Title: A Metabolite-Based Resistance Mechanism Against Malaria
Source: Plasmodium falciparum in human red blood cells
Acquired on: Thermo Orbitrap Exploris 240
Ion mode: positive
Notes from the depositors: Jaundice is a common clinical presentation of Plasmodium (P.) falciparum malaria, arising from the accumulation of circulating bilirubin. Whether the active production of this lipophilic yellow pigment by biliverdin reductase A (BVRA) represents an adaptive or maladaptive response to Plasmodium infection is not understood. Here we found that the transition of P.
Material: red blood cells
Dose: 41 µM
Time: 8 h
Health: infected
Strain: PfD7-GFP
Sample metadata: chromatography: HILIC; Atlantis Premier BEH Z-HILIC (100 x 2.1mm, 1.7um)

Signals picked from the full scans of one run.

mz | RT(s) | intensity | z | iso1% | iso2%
841.8888 | 958 | 3.9e5 | - | - | -
887.9979 | 958 | 3.9e5 | - | - | -
798.5786 | 958 | 3.9e5 | - | - | -
844.3293 | 958 | 3.4e5 | - | - | -
688.5474 | 958 | 3.0e5 | - | - | -
794.2618 | 958 | 3.0e5 | - | - | -
797.6321 | 958 | 2.8e5 | - | - | -
802.1547 | 958 | 1.8e5 | - | - | -
847.1637 | 958 | 1.8e5 | - | - | -
843.9454 | 959 | 5.6e5 | - | - | -
894.1129 | 959 | 4.2e5 | - | - | -
839.1091 | 959 | 4.0e5 | - | - | -
850.4473 | 959 | 3.9e5 | - | - | -
799.9442 | 959 | 3.6e5 | - | - | -
805.7404 | 959 | 3.1e5 | - | - | -
886.5259 | 959 | 2.5e5 | - | - | -
794.8925 | 960 | 5.3e5 | - | - | -
843.0539 | 960 | 3.5e5 | - | - | -
887.4671 | 960 | 2.7e5 | - | - | -
758.5506 | 960 | 2.6e5 | - | - | -
798.6840 | 960 | 2.5e5 | - | - | -
837.3317 | 960 | 2.2e5 | 3 | 85 | -
795.3137 | 960 | 2.2e5 | - | - | -
798.8424 | 960 | 2.1e5 | - | - | -
760.2474 | 960 | 1.4e5 | - | - | -
60.0442 | 960 | 1.2e5 | - | - | -
844.6064 | 961 | 4.5e5 | 2 | 51 | -
797.8953 | 961 | 4.2e5 | - | - | -
837.9422 | 961 | 3.8e5 | 3 | 103 | -
846.7196 | 961 | 3.2e5 | - | - | -
794.6302 | 961 | 3.0e5 | - | - | -
800.4197 | 961 | 2.1e5 | - | - | -
839.9977 | 961 | 2.0e5 | - | - | -
896.4079 | 961 | 1.9e5 | - | - | -
838.2188 | 961 | 4.4e5 | - | - | -
794.5774 | 961 | 2.8e5 | - | - | -
896.5845 | 961 | 2.7e5 | - | - | -
846.8303 | 961 | 2.7e5 | - | - | -
836.7205 | 961 | 1.4e5 | - | - | -
794.8412 | 962 | 5.3e5 | - | - | -
688.5024 | 962 | 3.1e5 | - | - | -
800.2603 | 962 | 3.0e5 | - | - | -
845.6636 | 962 | 2.7e5 | - | - | -
793.9452 | 962 | 2.2e5 | - | - | -
74.0599 | 962 | 1.5e5 | - | - | -
892.5872 | 962 | 1.4e5 | - | - | -
840.8886 | 963 | 4.2e5 | - | - | -
888.0570 | 963 | 4.0e5 | 1 | 46 | -
894.0534 | 963 | 3.8e5 | - | - | -
799.7377 | 963 | 3.5e5 | - | - | -
839.6109 | 963 | 3.4e5 | - | - | -
758.3002 | 963 | 3.3e5 | - | - | -
858.1710 | 963 | 3.1e5 | - | - | -
805.7929 | 963 | 2.9e5 | - | - | -
756.4498 | 963 | 2.6e5 | - | - | -
837.7761 | 963 | 2.4e5 | - | - | -
723.1914 | 963 | 2.4e5 | - | - | -
888.8216 | 963 | 2.2e5 | - | - | -
887.5837 | 963 | 2.1e5 | - | - | -
838.0528 | 964 | 3.8e5 | - | - | -
759.1501 | 964 | 2.8e5 | - | - | -
837.8868 | 964 | 2.3e5 | - | - | -
688.5476 | 964 | 2.2e5 | - | - | -
795.7888 | 964 | 1.7e5 | - | - | -
850.3921 | 965 | 4.2e5 | - | - | -
800.0493 | 965 | 4.1e5 | - | - | -
843.2751 | 965 | 3.4e5 | - | - | -
885.5221 | 965 | 2.6e5 | - | - | -
843.1104 | 965 | 2.5e5 | - | - | -
839.7742 | 965 | 2.2e5 | - | - | -
892.6469 | 965 | 1.8e5 | - | - | -
755.2992 | 965 | 1.8e5 | - | - | -
893.6468 | 965 | 1.8e5 | - | - | -
895.5846 | 965 | 1.4e5 | - | - | -
199.1801 | 965 | 1.4e5 | - | - | -
136.0615 | 965 | 1.2e5 | - | - | -
838.8867 | 966 | 5.0e5 | - | - | -
894.2316 | 966 | 3.5e5 | - | - | -
802.3142 | 966 | 2.8e5 | - | - | -
835.8837 | 966 | 2.6e5 | - | - | -
888.7633 | 966 | 2.3e5 | - | - | -
755.0495 | 966 | 2.3e5 | - | - | -
850.6138 | 966 | 2.2e5 | - | - | -
801.3662 | 966 | 2.0e5 | - | - | -
843.1650 | 966 | 2.0e5 | - | - | -
893.0569 | 967 | 5.3e5 | - | - | -
757.7022 | 967 | 4.1e5 | - | - | -
887.4079 | 967 | 3.8e5 | - | - | -
760.1985 | 967 | 2.8e5 | - | - | -
896.4678 | 967 | 2.3e5 | - | - | -
888.7043 | 967 | 1.8e5 | - | - | -
378.0572 | 967 | 1.7e5 | - | - | -
887.0562 | 967 | 1.5e5 | - | - | -
801.2600 | 967 | 1.5e5 | - | - | -
890.1749 | 968 | 3.6e5 | - | - | -
893.7589 | 968 | 2.1e5 | - | - | -
838.7214 | 969 | 5.5e5 | 1 | 45 | -
796.4211 | 969 | 5.4e5 | - | - | -
888.1749 | 969 | 4.6e5 | - | - | -
723.2877 | 969 | 4.3e5 | - | - | -
805.4765 | 969 | 3.3e5 | - | - | -
799.7877 | 969 | 2.7e5 | - | - | -
888.9396 | 969 | 2.4e5 | - | - | -
837.2775 | 969 | 2.2e5 | - | - | -
723.1446 | 969 | 2.0e5 | - | - | -
839.3885 | 969 | 2.0e5 | 3 | 126 | -
714.7252 | 969 | 1.9e5 | - | - | -
794.2071 | 969 | 1.9e5 | - | - | -
758.0505 | 969 | 1.7e5 | - | - | -
895.6413 | 969 | 1.5e5 | - | - | -
792.1547 | 969 | 1.1e5 | - | - | -
796.4740 | 970 | 4.5e5 | - | - | -
723.2403 | 970 | 4.3e5 | - | - | -
794.7892 | 970 | 3.7e5 | - | - | -
839.0538 | 970 | 3.6e5 | - | - | -
795.2630 | 970 | 3.2e5 | - | - | -
756.5499 | 970 | 2.8e5 | - | - | -
793.8927 | 970 | 2.6e5 | - | - | -
882.5227 | 970 | 2.4e5 | - | - | -
887.8794 | 970 | 2.4e5 | - | - | -
793.2604 | 970 | 2.4e5 | - | - | -
840.8338 | 970 | 2.4e5 | - | - | -
755.1486 | 970 | 2.2e5 | - | - | -
888.6442 | 970 | 1.3e5 | - | - | -
846.9976 | 971 | 2.2e5 | - | - | -
802.2087 | 971 | 1.9e5 | - | - | -
760.3989 | 971 | 1.4e5 | - | - | -
895.3465 | 971 | 1.3e5 | - | - | -
848.1645 | 971 | 1.0e5 | - | - | -
759.2509 | 972 | 5.6e5 | - | - | -
842.1115 | 972 | 4.0e5 | - | - | -
889.4682 | 972 | 3.2e5 | - | - | -
758.4505 | 972 | 2.6e5 | - | - | -
889.5284 | 972 | 2.4e5 | - | - | -
759.7513 | 972 | 2.1e5 | - | - | -
845.6626 | 972 | 1.9e5 | - | - | -
892.5291 | 972 | 1.7e5 | - | - | -
887.7041 | 972 | 1.7e5 | - | - | -
60.0442 | 972 | 1.4e5 | - | - | -
139.1227 | 972 | 1.3e5 | - | - | -
793.9978 | 973 | 4.7e5 | - | - | -
846.6079 | 973 | 3.2e5 | - | - | -
850.5585 | 973 | 3.0e5 | - | - | -
795.9985 | 973 | 2.9e5 | - | - | -
885.6317 | 973 | 2.7e5 | 1 | 77 | -
756.4001 | 973 | 2.4e5 | - | - | -
800.5785 | 973 | 2.4e5 | - | - | -
845.7726 | 973 | 2.2e5 | - | - | -
839.9992 | 973 | 1.8e5 | - | - | -
797.9995 | 973 | 5.5e5 | - | - | -
888.2929 | 973 | 5.1e5 | 1 | 28 | -
756.3492 | 973 | 3.6e5 | - | - | -
850.1126 | 973 | 2.9e5 | - | - | -
858.2818 | 973 | 2.7e5 | - | - | -
802.2621 | 973 | 2.6e5 | - | - | -
796.5798 | 973 | 2.3e5 | - | - | -
837.4971 | 973 | 2.2e5 | - | - | -
813.1621 | 973 | 2.1e5 | - | - | -
758.0014 | 973 | 2.0e5 | 2 | 124 | -
793.1035 | 973 | 2.0e5 | - | - | -
795.3665 | 973 | 2.0e5 | - | - | -
893.6457 | 973 | 1.6e5 | - | - | -
779.3353 | 973 | 1.3e5 | - | - | -
892.8211 | 974 | 3.4e5 | - | - | -
794.1045 | 974 | 2.5e5 | - | - | -
846.7207 | 974 | 2.0e5 | - | - | -
805.8460 | 974 | 2.0e5 | - | - | -
842.9447 | 975 | 3.0e5 | - | - | -
844.0558 | 975 | 3.0e5 | - | - | -
758.6509 | 975 | 2.5e5 | - | - | -
857.7687 | 975 | 2.0e5 | - | - | -
795.5245 | 975 | 1.5e5 | - | - | -
885.8521 | 975 | 1.4e5 | - | - | -
793.1568 | 975 | 1.2e5 | - | - | -
839.8327 | 976 | 2.2e5 | - | - | -
802.5232 | 976 | 1.9e5 | - | - | -
798.4205 | 977 | 4.3e5 | - | - | -
796.6850 | 977 | 3.8e5 | - | - | -
836.9966 | 977 | 1.6e5 | - | - | -
840.6665 | 978 | 4.8e5 | - | - | -
759.6522 | 978 | 3.9e5 | - | - | -
885.4650 | 978 | 3.2e5 | 1 | 56 | -
794.6832 | 978 | 3.1e5 | - | - | -
838.4973 | 978 | 2.8e5 | - | - | -
721.0487 | 978 | 2.8e5 | - | - | -
428.0361 | 978 | 2.7e5 | - | - | -
896.6439 | 978 | 2.4e5 | - | - | -
88.5562 | 978 | 2.0e5 | - | - | -
794.2614 | 978 | 1.9e5 | - | - | -
858.4482 | 978 | 1.9e5 | - | - | -
844.2740 | 979 | 3.8e5 | - | - | -
842.0005 | 979 | 3.5e5 | - | - | -
887.9380 | 979 | 3.0e5 | - | - | -
800.2603 | 979 | 2.9e5 | - | - | -
889.1747 | 979 | 2.5e5 | - | - | -
846.6631 | 979 | 2.4e5 | - | - | -
758.6004 | 979 | 2.1e5 | 2 | 114 | -
793.2066 | 979 | 1.8e5 | - | - | -
886.4083 | 979 | 1.7e5 | - | - | -
723.3835 | 980 | 3.6e5 | - | - | -
